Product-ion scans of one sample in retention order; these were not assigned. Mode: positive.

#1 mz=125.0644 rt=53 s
strong (>30%): 78.0360 80.0513
medium (5-30%): 53.0385 123.0579
weak (<5%): 79.0423 81.0516 82.0580 96.0481 106.0312 125.0662

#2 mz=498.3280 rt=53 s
strong (>30%): 376.2713
medium (5-30%): 81.0554 302.2018
weak (<5%): 80.0400 82.0656 113.1226 123.0642 146.8855 159.0875 173.0348

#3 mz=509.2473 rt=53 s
strong (>30%): 105.0739 123.0564 376.2713
medium (5-30%): 51.0043 103.0411 114.9655 121.0751 164.1795 383.4090 387.1994

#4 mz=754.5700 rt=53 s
strong (>30%): 184.0814 754.5723
weak (<5%): 86.0976 125.0018 571.4907 613.5338 695.4910

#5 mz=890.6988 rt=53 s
strong (>30%): 758.6080
medium (5-30%): 184.0814

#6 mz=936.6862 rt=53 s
strong (>30%): 936.6923
medium (5-30%): 99.8928 129.8497 184.0795 187.0084 205.1155 216.1924 227.0394 613.3458 890.6768

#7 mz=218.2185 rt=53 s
strong (>30%): 57.0766 70.0679 88.0806 106.0919 131.0777 144.0818 145.0788
medium (5-30%): 55.0563 65.9665 71.0904

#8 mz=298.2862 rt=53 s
strong (>30%): 55.0542 67.0576 69.0680 79.0523 81.0718 83.0860 93.0690 95.0891 109.1037 136.0672

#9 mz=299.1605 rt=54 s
strong (>30%): 57.0342 61.0288 69.0377 71.0489 83.0514 91.0598 107.0917 135.0837
medium (5-30%): 43.0176 45.0382

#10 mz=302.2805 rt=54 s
strong (>30%): 88.0806 284.2677 302.2849
medium (5-30%): 56.0451 60.0414 70.0691 95.0864 106.0862 231.2558 240.2450

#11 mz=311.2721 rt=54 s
strong (>30%): 57.0713 67.0553 69.0715 79.0573 83.0886 95.0891 97.1033 109.1095 135.1213 294.0704

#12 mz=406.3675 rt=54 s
strong (>30%): 300.3016 406.3656
medium (5-30%): 54.0784 68.9688 71.0750 97.1337 100.0867 143.0160 256.2747 344.3394

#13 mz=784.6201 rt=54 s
strong (>30%): 184.0795 784.6144
weak (<5%): 185.0819 186.0889

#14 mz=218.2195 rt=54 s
strong (>30%): 70.0689 88.0765 106.0874 144.0849 145.0785 200.2035 218.2218
medium (5-30%): 57.0723 58.0682 102.0929

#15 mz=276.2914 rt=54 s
strong (>30%): 274.2860 276.2913
medium (5-30%): 57.0701 70.0654 88.0778 106.0874 256.2720 258.2805
weak (<5%): 71.0843 102.0958

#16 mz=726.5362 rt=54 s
strong (>30%): 184.0791 276.2843 585.5104
medium (5-30%): 74.1028 188.0164 209.1644 571.4963 589.0967 633.9560 667.4728

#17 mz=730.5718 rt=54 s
strong (>30%): 184.0810 730.5672

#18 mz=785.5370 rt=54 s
strong (>30%): 184.0791 730.5710
medium (5-30%): 185.0796
weak (<5%): 86.0987 123.0608 125.0063 607.4073 663.4703

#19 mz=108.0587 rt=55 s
strong (>30%): 81.0463
medium (5-30%): 54.0348
weak (<5%): 52.0189 65.0405 93.0593

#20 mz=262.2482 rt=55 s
strong (>30%): 70.0666 81.0463 88.0778 200.2055 262.2458
medium (5-30%): 41.0189 54.0338 59.0458 60.9288 105.0708

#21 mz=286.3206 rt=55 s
strong (>30%): 230.2584 286.3228
medium (5-30%): 44.0514 57.0712 62.0628 212.2448
weak (<5%): 41.0387 43.0562 55.0551 85.1014

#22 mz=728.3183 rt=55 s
strong (>30%): 184.0810
weak (<5%): 60.0783 66.9609 86.0961 230.2584 286.3181 331.0137 371.9783 393.2506 587.5185

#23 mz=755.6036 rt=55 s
strong (>30%): 184.0810
medium (5-30%): 185.0796
weak (<5%): 86.0987 146.9840 572.5114 614.5460 695.4858 696.4906 728.5591

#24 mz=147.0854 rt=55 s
strong (>30%): 64.9285 84.0470 91.0585 92.0523 119.0977 130.0340 133.9655
medium (5-30%): 45.9453 60.0425 65.0361

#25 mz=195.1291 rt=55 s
strong (>30%): 45.0354
medium (5-30%): 69.0365 89.0620 90.1102 104.0335 121.1633 122.0560 123.0782 134.8747 138.1158

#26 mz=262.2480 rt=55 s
strong (>30%): 200.2079
medium (5-30%): 57.0713 70.0667 79.0598 88.0819 91.0558 102.0988 109.1272 117.0772 262.2487

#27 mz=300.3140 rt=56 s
strong (>30%): 274.2865 282.2903
medium (5-30%): 56.0493 67.0553 69.0704 83.0873 88.0780 252.2768 256.2747 264.2758

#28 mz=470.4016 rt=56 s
strong (>30%): 381.3287 399.3392
medium (5-30%): 109.1095 127.1130 173.1420 225.1713 255.2207 282.2926 363.3265 417.3632

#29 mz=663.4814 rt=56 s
strong (>30%): 551.3586 607.4155 663.4898
medium (5-30%): 158.9829 184.0776 381.3342 408.0928 439.2184 495.2779 637.3198

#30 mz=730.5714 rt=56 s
strong (>30%): 184.0795 730.5687
weak (<5%): 86.0989

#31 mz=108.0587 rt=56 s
strong (>30%): 81.0478
medium (5-30%): 54.0350
weak (<5%): 52.0220 65.0429 67.0323 68.0406 80.0526 82.0542 92.0509 93.0595

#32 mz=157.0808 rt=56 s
strong (>30%): 81.0465 130.0708
medium (5-30%): 44.9119 54.0370 77.0423 78.0310 103.0511 108.0610 112.0802 140.0550

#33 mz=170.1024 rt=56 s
strong (>30%): 65.0406 79.0561 92.0536 93.0609 96.0495 97.0479 99.0560 143.0647
medium (5-30%): 41.0361 68.0440

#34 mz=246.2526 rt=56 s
strong (>30%): 43.0545 88.0806 106.0920 228.2353 246.2528
medium (5-30%): 41.0352 57.0724 70.0667 71.0880 136.0655

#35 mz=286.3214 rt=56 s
strong (>30%): 230.2546 286.3234
medium (5-30%): 43.0176 57.0724 58.0662 62.0596 71.0880 88.0780 212.2513 246.2506

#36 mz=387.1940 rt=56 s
strong (>30%): 105.0710 123.0595 230.2567
medium (5-30%): 41.0109 41.9259 121.1076 159.1176 223.9877 265.0143 286.3258

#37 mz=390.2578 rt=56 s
strong (>30%): 52.0109 57.0681 68.0742 72.0928 105.0739 121.0983 133.8842 147.0576 150.1860 377.9087

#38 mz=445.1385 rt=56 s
strong (>30%): 58.0608 73.0457 97.9777 131.9238 133.9395 147.0849 163.8124 181.0773 201.0818 341.0251

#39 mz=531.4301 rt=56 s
strong (>30%): 52.0717 55.0573 57.0756 69.0750 71.0880 73.0277 74.9741 105.0033 127.1510 345.2267

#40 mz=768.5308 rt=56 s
strong (>30%): 184.0814 627.5582
medium (5-30%): 625.5460 626.5482 709.4702 766.1826
weak (<5%): 48.0162 52.9362 82.0275 83.0604

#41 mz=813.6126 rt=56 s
strong (>30%): 184.0795 768.5847 813.6227
medium (5-30%): 47.9452 80.0916 162.8748 174.0605 627.5511 672.5306 754.5452

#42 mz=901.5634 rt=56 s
strong (>30%): 184.0852 337.9488 758.6119 780.5532 813.6066 846.6052 883.6445
medium (5-30%): 95.0754 139.0638 191.0933

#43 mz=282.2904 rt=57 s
strong (>30%): 149.0289
medium (5-30%): 43.0544 55.0541 57.0744 58.0747 95.0876 97.1004 107.0886 223.9810 279.1088

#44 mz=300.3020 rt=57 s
strong (>30%): 69.0691 252.2764 264.2800 282.2946
medium (5-30%): 55.0562 56.0492 67.0541 81.0692 83.0885 93.0729

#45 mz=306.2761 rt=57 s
strong (>30%): 73.0673 132.1125 144.1390 200.2116 204.1643 244.2387 252.2787 282.2969 288.1284 306.2754

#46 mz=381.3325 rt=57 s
strong (>30%): 79.0597 79.9670 92.0049 105.0709 135.1178 147.1170 153.0932 154.1714 241.1997 273.2374

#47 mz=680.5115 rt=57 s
strong (>30%): 82.0210 85.0250 92.9930 149.1748 156.9655 184.0811 439.2001 590.5339 607.4042 663.4996

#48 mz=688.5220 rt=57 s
strong (>30%): 547.4872
medium (5-30%): 46.9846 144.0985 146.8376 151.1846 152.9037 184.0792 431.1146 607.4111 663.4671

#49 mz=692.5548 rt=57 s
strong (>30%): 184.0754 692.5466
medium (5-30%): 72.9472 78.9510 94.8890 147.9569 179.2284 186.9946 218.9242 392.3067

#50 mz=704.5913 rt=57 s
strong (>30%): 184.0792
weak (<5%): 86.1001 125.0032 563.5285 692.5540

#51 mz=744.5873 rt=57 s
strong (>30%): 184.0811 744.5826
medium (5-30%): 603.5554
weak (<5%): 86.1014 704.5477

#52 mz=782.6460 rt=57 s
strong (>30%): 184.0792
medium (5-30%): 744.5864
weak (<5%): 185.0835 603.5657 723.5231

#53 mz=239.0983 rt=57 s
strong (>30%): 45.0363 51.0664 59.0523 86.1066 87.0494 89.0367 93.0757 134.0629 183.0890 220.9354

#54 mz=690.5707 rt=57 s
strong (>30%): 60.8904 184.0773 549.4982 690.5656
medium (5-30%): 133.0965 135.8343 185.0835 187.0965 210.9570 476.7873

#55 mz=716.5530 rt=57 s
strong (>30%): 184.0792 575.5252
weak (<5%): 44.0505 69.0703 81.0717 280.2722 308.3202 311.2737 339.3061 452.3026

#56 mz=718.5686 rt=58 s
strong (>30%): 184.0792 718.5720
medium (5-30%): 577.5262
weak (<5%): 86.0988 575.5252

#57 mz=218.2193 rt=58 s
strong (>30%): 70.0667 88.0793 106.0891 200.2079 218.2180
medium (5-30%): 43.0581 57.0713 69.0715 102.0917 145.0822

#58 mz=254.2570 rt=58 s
strong (>30%): 45.0325 68.0510 69.0704 70.0655 71.9699 73.0313 87.0469 88.0793 106.0862 218.2243

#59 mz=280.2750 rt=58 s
strong (>30%): 149.0291 150.0293
medium (5-30%): 57.0692 58.0747 101.0606 121.0318 122.0342 201.0539 202.0555
weak (<5%): 43.0185

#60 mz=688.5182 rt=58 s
strong (>30%): 184.0814 547.4912
medium (5-30%): 149.0257 150.0328 401.2624
weak (<5%): 167.1969 188.8965 200.0469 202.0655 203.2038

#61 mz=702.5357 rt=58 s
strong (>30%): 184.0795 702.5395
medium (5-30%): 297.1367 405.2445 443.9346 534.1666 547.4978 553.5023 561.5027 609.3220

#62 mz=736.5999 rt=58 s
strong (>30%): 595.4903
medium (5-30%): 184.0814 186.0851 311.2716 736.6094
weak (<5%): 83.0899 185.0838 187.0910 452.2913 702.5096

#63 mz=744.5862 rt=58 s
strong (>30%): 184.0795 744.5836
medium (5-30%): 603.5562
weak (<5%): 86.0976 595.4869

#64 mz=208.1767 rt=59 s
strong (>30%): 208.1782
medium (5-30%): 91.0558 106.0702 117.0772 120.0874 178.1241 192.1457 193.1542
weak (<5%): 57.0342 59.0578

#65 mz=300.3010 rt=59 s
strong (>30%): 56.0514 67.0553 81.0680 252.2746 264.2758 282.2879
medium (5-30%): 55.0552 82.0669 83.0886 95.0891

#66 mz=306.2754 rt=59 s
strong (>30%): 244.2324
medium (5-30%): 56.0514 70.0655 73.0649 88.0806 132.1079 200.2119 282.2855 288.1311 306.2758

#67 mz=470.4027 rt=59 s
strong (>30%): 381.3287 399.3391 417.3631
medium (5-30%): 101.0592 109.1066 145.1042 173.1346 213.1696 253.2062 363.3104

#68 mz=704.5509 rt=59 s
strong (>30%): 184.0776 704.5524
weak (<5%): 86.1015 125.0018 563.5193

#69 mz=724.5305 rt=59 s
strong (>30%): 184.0757 704.5449 724.5375
medium (5-30%): 75.9067 124.9154 130.0388 296.7710 361.2774 378.6904 583.4865

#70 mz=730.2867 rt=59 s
strong (>30%): 184.0795

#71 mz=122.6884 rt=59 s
strong (>30%): 80.0527
medium (5-30%): 53.0406 78.0361
weak (<5%): 79.0436 96.0482 106.0313

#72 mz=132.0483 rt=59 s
strong (>30%): 80.0514
medium (5-30%): 44.0506 53.0406 78.0361 106.0313 123.0580
weak (<5%): 41.0398 51.0244 62.9307 79.0424

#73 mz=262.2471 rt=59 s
strong (>30%): 88.0780 200.2061
medium (5-30%): 43.0591 44.0459 70.0680 71.0833 85.9621 89.0554 102.0947 132.1048

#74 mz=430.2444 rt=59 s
strong (>30%): 45.9997 88.0794 104.0666 114.0573 175.1395 185.0993 186.1275 196.1622 200.2081 201.1338

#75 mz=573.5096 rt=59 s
strong (>30%): 165.1102 171.1949 194.8319 195.9831 199.8642 218.0439 265.7723 332.8146 378.7346 573.5088

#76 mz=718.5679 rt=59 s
strong (>30%): 184.0797 718.5662
medium (5-30%): 577.5411
weak (<5%): 86.1003 576.5385

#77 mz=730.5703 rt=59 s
strong (>30%): 184.0797 730.5694

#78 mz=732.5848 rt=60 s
strong (>30%): 184.0797 732.5840
weak (<5%): 730.5694

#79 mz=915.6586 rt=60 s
strong (>30%): 184.0777 732.5840

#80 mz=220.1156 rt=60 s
strong (>30%): 110.9449 111.0619 128.0561 130.0677 142.0748 145.0908 157.0821 167.0680 185.0821 203.0878

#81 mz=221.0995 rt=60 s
strong (>30%): 107.0525 130.0677 132.0515 158.0647
medium (5-30%): 57.0342 59.0524 70.0915 84.0497 131.0778 157.0839

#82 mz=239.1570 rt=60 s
strong (>30%): 45.0345 57.0692 59.0513 71.0454 89.0634 95.0865 105.0725 107.0889 109.0098 183.0857

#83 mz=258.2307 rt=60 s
strong (>30%): 57.0746 84.0844 86.0964 89.0515 91.0586 92.9309 105.0711 212.0796 214.0078 223.9816

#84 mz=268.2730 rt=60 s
strong (>30%): 136.0673
medium (5-30%): 43.0158 57.0353 59.0503 66.0693 73.0278 98.9861 117.0986 119.0365 223.9879

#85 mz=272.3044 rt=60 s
strong (>30%): 50.9602 57.0692 69.0704 75.0289 97.8846 136.0657 272.3050
medium (5-30%): 41.0254 46.9549 55.0595

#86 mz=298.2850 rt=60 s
strong (>30%): 67.0554 81.0770 95.0879 107.0874 136.0657 250.2587 280.2753
medium (5-30%): 56.0504 58.0277 69.0774

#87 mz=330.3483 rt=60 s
strong (>30%): 88.0767 98.9875 312.3341
medium (5-30%): 63.0322 70.0350 85.0174 91.0586 106.0892 109.1023 121.1046

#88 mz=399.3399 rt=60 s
strong (>30%): 71.0809 79.0549 105.0725 107.0743 111.0486 121.1000 129.0599 132.8926 351.1299 399.3396

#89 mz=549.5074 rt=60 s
strong (>30%): 85.0978 163.1548 178.9317 180.1840 251.9379 302.1068 314.9823 365.0084 520.8720 549.4995

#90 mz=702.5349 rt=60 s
strong (>30%): 184.0797 561.5066 702.5402
medium (5-30%): 77.0066 94.8961 104.1096 143.1758 244.0219 256.2660 301.7771

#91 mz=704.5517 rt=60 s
strong (>30%): 184.0777 704.5531
weak (<5%): 563.5165 702.5364

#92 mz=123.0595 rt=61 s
strong (>30%): 78.0361 80.0527
medium (5-30%): 53.0396 123.0581
weak (<5%): 96.0469 106.0298

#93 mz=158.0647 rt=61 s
strong (>30%): 78.0361 80.0514 130.0694
medium (5-30%): 53.0396 103.0569 123.0612 143.0733
weak (<5%): 57.0714 77.0411 128.0545

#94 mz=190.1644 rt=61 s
strong (>30%): 45.0071 53.9989 56.0514 64.9512 67.0519 77.0436 89.0846 91.0599 120.0830 130.0662

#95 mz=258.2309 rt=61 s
strong (>30%): 42.0343 57.0693 83.0848 84.0857 91.0599 105.0726 117.0728 155.0263 157.0821 158.1036

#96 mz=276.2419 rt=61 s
strong (>30%): 57.0714 84.0819 91.0559 105.0711 117.0759 258.2271
medium (5-30%): 86.0990 88.0754 119.0871 159.1196

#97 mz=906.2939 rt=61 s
strong (>30%): 57.0724 176.0558 184.0816 185.0821 188.0864 276.2922 336.9088 429.1250 808.6444 906.2810

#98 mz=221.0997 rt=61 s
strong (>30%): 107.0540 130.0678 132.0467 158.0648
medium (5-30%): 59.0503 74.0268 77.0374 157.0839 175.0968 186.0796

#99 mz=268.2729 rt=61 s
strong (>30%): 59.0513 136.0640
medium (5-30%): 73.0314 98.9890 130.0694 223.9795
weak (<5%): 41.0398 45.0326 57.0374 74.9559

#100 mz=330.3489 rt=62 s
strong (>30%): 98.9876 330.3477
medium (5-30%): 43.0204 70.0692 80.9745 88.0794 89.0621 95.0852 198.0861 312.3441

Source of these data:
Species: Homo sapiens
MS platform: ABI Sciex 6600 TripleTOF
Study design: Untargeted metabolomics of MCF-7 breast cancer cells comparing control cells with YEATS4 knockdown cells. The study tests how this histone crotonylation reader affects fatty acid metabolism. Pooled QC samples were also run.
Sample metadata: genotype: wild type; strain: MCF-7; material: breast cancer cells; chromatography: Reversed phase; ACQUITY UPLC BEH Amide (100 x 2.1mm,1.7um)
Project: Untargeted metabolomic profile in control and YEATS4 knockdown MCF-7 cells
